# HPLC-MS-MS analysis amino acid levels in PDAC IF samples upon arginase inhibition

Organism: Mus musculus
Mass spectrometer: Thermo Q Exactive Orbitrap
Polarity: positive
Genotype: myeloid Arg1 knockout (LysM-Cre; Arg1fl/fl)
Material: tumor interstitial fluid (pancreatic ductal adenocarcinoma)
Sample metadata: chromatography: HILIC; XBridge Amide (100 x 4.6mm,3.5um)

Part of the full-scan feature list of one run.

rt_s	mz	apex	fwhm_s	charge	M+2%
5	238.027	2.7e5	6	-	-
5	203.223	7.7e4	6	-	-
6	112.095	3.9e4	12	-	-
7	117.113	2.9e5	186	1	-
7	213.847	3.8e4	11	-	-
10	141.138	1.1e5	17	-	-
10	145.170	6.9e4	23	-	-
12	83.058	6.5e4	14	-	-
12	185.165	3.5e4	25	-	-
15	139.123	9.0e4	79	-	-
15	167.154	5.9e4	22	-	-
34	123.055	4.1e5	31	-	-
49	81.988	1.6e5	194	-	-
63	74.096	3.7e5	19	-	-
65	104.992	7.0e5	48	-	-
65	123.055	3.9e5	16	-	-
73	127.073	6.9e4	17	-	-
73	121.974	5.6e4	132	-	-
74	146.019	2.1e5	192	-	-
79	123.055	4.1e5	23	-	-
82	60.064	4.2e4	186	-	-
88	83.058	8.9e4	37	-	-
97	80.993	3.8e4	192	-	-
122	123.055	4.0e5	31	-	-
124	104.992	7.3e5	92	-	-
132	123.055	3.8e5	15	-	-
149	123.055	3.5e5	13	-	-
157	96.922	4.9e5	87	-	-
158	123.055	3.6e5	19	-	-
180	81.047	3.8e4	31	-	-
188	123.055	3.5e5	25	-	-
192	234.185	1.0e5	16	1	-
195	492.323	3.8e5	9	1	6
195	475.297	3.7e4	14	1	-
199	483.646	4.6e4	9	3	-
202	385.273	1.5e5	13	1	-
202	389.305	7.8e4	20	1	-
202	387.289	5.5e4	15	1	-
203	429.372	2.9e5	13	-	-
203	361.273	2.6e5	15	1	-
203	462.146	2.1e5	17	-	-
203	431.382	1.9e5	12	-	-
203	443.304	6.0e4	7	-	-
203	81.047	4.8e4	26	-	-
203	383.268	4.2e4	6	-	-
203	457.320	3.2e4	6	-	-
204	371.315	4.1e4	10	-	-
206	83.063	8.5e4	29	-	-
206	420.276	5.0e4	7	-	-
207	421.284	8.1e5	9	1	5
207	463.331	5.9e5	11	1	-
207	480.156	2.1e5	11	1	26
207	488.324	1.5e5	11	-	-
207	463.129	1.1e5	11	-	-
207	366.373	1.0e5	6	-	-
207	420.332	9.5e4	14	-	-
207	431.335	9.1e4	6	-	-
207	371.101	8.4e4	20	-	-
207	128.107	6.6e4	9	-	-
207	464.313	6.3e4	7	-	-
207	81.070	6.1e4	9	-	-
207	440.409	6.0e4	6	-	-
207	473.318	5.9e4	13	-	-
207	488.432	5.6e4	10	-	-
207	391.284	3.9e4	10	-	-
207	486.451	3.6e4	10	-	-
209	209.153	8.0e5	9	1	-
209	460.293	3.9e5	10	1	-
209	416.267	3.8e5	10	1	-
209	198.185	3.4e5	9	1	-
209	173.132	3.4e5	9	-	-
209	386.326	3.3e5	7	1	-
209	337.273	3.3e5	13	1	-
209	191.143	3.2e5	7	-	-
209	209.177	3.1e5	6	-	-
209	208.169	2.6e5	9	-	-
209	369.351	2.6e5	9	1	-
209	365.222	2.4e5	9	1	-
209	163.148	2.4e5	9	-	-
209	346.331	2.2e5	31	-	-
209	379.238	2.2e5	9	-	-
209	181.158	1.8e5	7	-	-
209	227.164	1.6e5	6	-	-
209	336.310	1.6e5	18	-	-
209	245.175	1.4e5	7	-	-
209	272.222	1.3e5	9	-	-
209	254.211	1.2e5	7	-	-
209	444.298	1.2e5	13	-	-
209	193.158	1.1e5	10	-	-
209	488.394	1.0e5	9	-	-
209	463.146	8.8e4	13	-	-
209	490.344	8.6e4	14	-	-
209	313.143	8.1e4	7	-	-
209	464.430	7.8e4	7	-	-
209	200.164	7.7e4	8	-	-
209	383.330	7.4e4	14	-	-
209	172.115	7.3e4	18	-	-
209	408.249	7.1e4	6	-	-
209	342.308	7.0e4	6	-	-
209	131.085	6.6e4	7	-	-
209	95.085	6.2e4	7	-	-
209	445.635	6.2e4	10	-	-
209	229.180	6.2e4	6	-	-
209	474.378	6.1e4	6	-	-
209	319.284	6.1e4	10	-	-
209	368.316	5.9e4	7	-	-
209	490.383	5.9e4	4	-	-
209	355.368	5.8e4	6	-	-
209	170.154	5.8e4	7	-	-
209	223.063	5.5e4	9	-	-
209	480.251	5.2e4	7	-	-
209	237.185	5.2e4	6	-	-
209	340.292	5.1e4	10	-	-
209	460.362	5.1e4	6	-	-
209	436.281	5.0e4	7	-	-
209	496.375	4.8e4	9	-	-
209	464.144	4.8e4	12	-	-
209	147.117	4.6e4	7	-	-
209	455.253	4.2e4	4	-	-
209	444.403	4.0e4	6	-	-
209	436.399	3.9e4	6	-	-
209	109.101	3.7e4	7	-	-
210	446.383	6.1e5	14	-	-
210	424.282	3.8e5	8	1	-
210	457.303	3.2e5	14	1	-
210	392.254	3.0e5	14	-	-
210	444.379	3.0e5	8	1	-
210	450.307	2.2e5	18	-	-
210	434.336	2.1e5	6	-	-
210	354.336	2.0e5	11	1	-
210	352.320	1.9e5	14	-	-
210	397.271	1.5e5	6	-	-
210	457.246	1.4e5	8	-	-
210	421.233	1.3e5	15	-	-
210	411.346	1.2e5	7	-	-
210	413.230	1.1e5	17	-	-
210	441.786	1.1e5	7	-	-
210	448.363	1.1e5	10	-	-
210	420.405	7.3e4	6	-	-
210	381.315	6.8e4	8	-	-
210	471.366	6.7e4	6	-	-
210	481.222	6.4e4	6	-	-
210	374.363	6.4e4	7	-	-
210	344.225	6.1e4	7	-	-
210	163.075	6.1e4	7	-	-
212	422.310	7.7e5	11	1	-
212	409.280	5.3e5	13	1	-
212	427.235	4.5e5	13	1	-
212	407.138	2.0e5	7	-	-
212	413.195	1.7e5	17	-	-
212	332.148	1.7e5	11	-	-
212	467.312	1.2e5	8	-	-
212	291.192	1.1e5	18	-	-
212	430.208	1.0e5	18	-	-
212	360.180	9.0e4	10	-	-
212	480.424	7.9e4	6	-	-
212	391.164	7.6e4	8	-	-
212	323.175	7.0e4	6	-	-
212	60.064	4.8e4	17	-	-
213	359.315	6.7e5	13	1	-
213	369.182	4.6e5	10	-	-
213	443.240	3.5e5	10	-	-
213	439.281	2.5e5	8	1	-
213	357.110	2.0e5	11	-	-
213	430.222	1.9e5	8	-	-
213	462.353	1.6e5	15	-	-
213	408.306	1.5e5	10	-	-
213	149.060	1.1e5	10	-	-
213	361.234	1.1e5	19	-	-
213	408.119	9.5e4	7	-	-
213	351.242	9.1e4	7	-	-
213	236.222	8.9e4	11	-	-
213	427.266	8.4e4	6	-	-
213	389.095	7.4e4	8	-	-
214	340.084	5.8e5	13	1	-
214	331.284	4.7e5	14	-	-
214	98.320	3.7e5	8	-	-
214	407.301	2.8e5	17	-	-
214	401.325	2.7e5	10	-	-
214	383.315	2.7e5	11	-	-
214	119.081	2.6e5	5	-	-
214	243.101	2.2e5	13	-	-
214	447.386	1.9e5	14	-	-
214	380.337	1.8e5	17	-	-
214	494.206	1.7e5	10	-	-
214	394.352	1.6e5	15	-	-
214	460.231	1.2e5	11	-	-
214	350.326	1.2e5	13	-	-
214	468.279	1.1e5	11	-	-
214	330.146	1.0e5	11	-	-
214	336.326	9.7e4	11	-	-
214	459.307	9.3e4	21	-	-
214	343.154	7.8e4	11	-	-
214	315.123	7.8e4	8	-	-
216	281.247	2.1e5	10	-	-
216	253.252	1.8e5	12	-	-
216	478.373	1.8e5	13	-	-
216	405.301	1.2e5	14	-	-
216	364.341	9.9e4	14	-	-
216	98.571	8.6e4	13	-	-
